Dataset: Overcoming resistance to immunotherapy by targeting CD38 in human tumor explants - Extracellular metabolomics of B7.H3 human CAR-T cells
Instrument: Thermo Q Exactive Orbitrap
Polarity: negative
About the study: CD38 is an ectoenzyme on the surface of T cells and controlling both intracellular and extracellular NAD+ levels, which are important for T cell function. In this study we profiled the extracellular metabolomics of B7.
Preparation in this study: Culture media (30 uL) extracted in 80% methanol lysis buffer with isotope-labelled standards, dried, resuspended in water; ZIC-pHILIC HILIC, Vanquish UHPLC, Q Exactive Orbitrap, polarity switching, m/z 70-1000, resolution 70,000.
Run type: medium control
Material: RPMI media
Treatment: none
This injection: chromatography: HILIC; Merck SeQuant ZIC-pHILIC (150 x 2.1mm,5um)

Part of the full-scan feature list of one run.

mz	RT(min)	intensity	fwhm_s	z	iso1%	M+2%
239.029	10.57	9.2e5	9	-	-	-
387.053	10.57	8.7e5	8	-	-	-
431.043	10.57	7.6e5	8	-	-	-
278.996	10.57	4.7e5	9	-	-	-
369.043	10.57	3.8e5	6	-	-	-
239.000	10.57	3.5e5	9	-	-	-
342.990	10.57	3.5e5	6	-	-	-
243.007	10.57	3.1e5	10	-	-	-
449.054	10.57	2.9e5	6	-	-	-
74.007	10.59	5.9e5	8	-	-	-
147.023	10.59	5.3e5	13	-	-	-
276.972	10.59	5.1e5	9	-	-	-
117.997	10.59	5.0e5	9	-	-	-
479.039	10.59	4.8e5	5	-	-	-
294.082	10.59	4.6e5	8	-	-	-
399.041	10.59	4.2e5	12	-	-	-
413.033	10.59	4.2e5	7	-	-	-
78.959	10.61	1.7e6	6	-	-	-
240.015	10.61	1.2e6	10	-	-	-
249.026	10.61	4.4e5	10	-	-	-
265.056	10.61	3.9e5	13	-	-	-
310.978	10.61	3.7e5	5	-	-	-
153.980	10.61	3.2e5	8	-	-	-
358.963	10.61	2.6e5	5	-	-	-
358.975	10.63	1.3e6	7	-	-	-
456.952	10.63	4.8e5	6	-	-	-
397.043	10.63	3.6e5	6	-	-	-
374.959	10.63	2.8e5	8	-	-	-
230.967	10.63	2.6e5	5	-	-	-
406.031	10.65	2.1e6	6	-	-	-
424.041	10.65	1.1e6	6	-	-	-
379.032	10.65	9.9e5	7	-	-	-
175.984	10.65	7.7e5	10	-	-	-
330.952	10.65	6.4e5	5	-	-	-
136.949	10.65	5.5e5	29	-	-	-
242.030	10.65	5.1e5	12	-	-	-
423.022	10.65	4.8e5	6	-	-	-
131.994	10.65	4.2e5	13	-	-	-
434.970	10.65	3.8e5	7	-	-	-
248.978	10.65	2.8e5	5	-	-	-
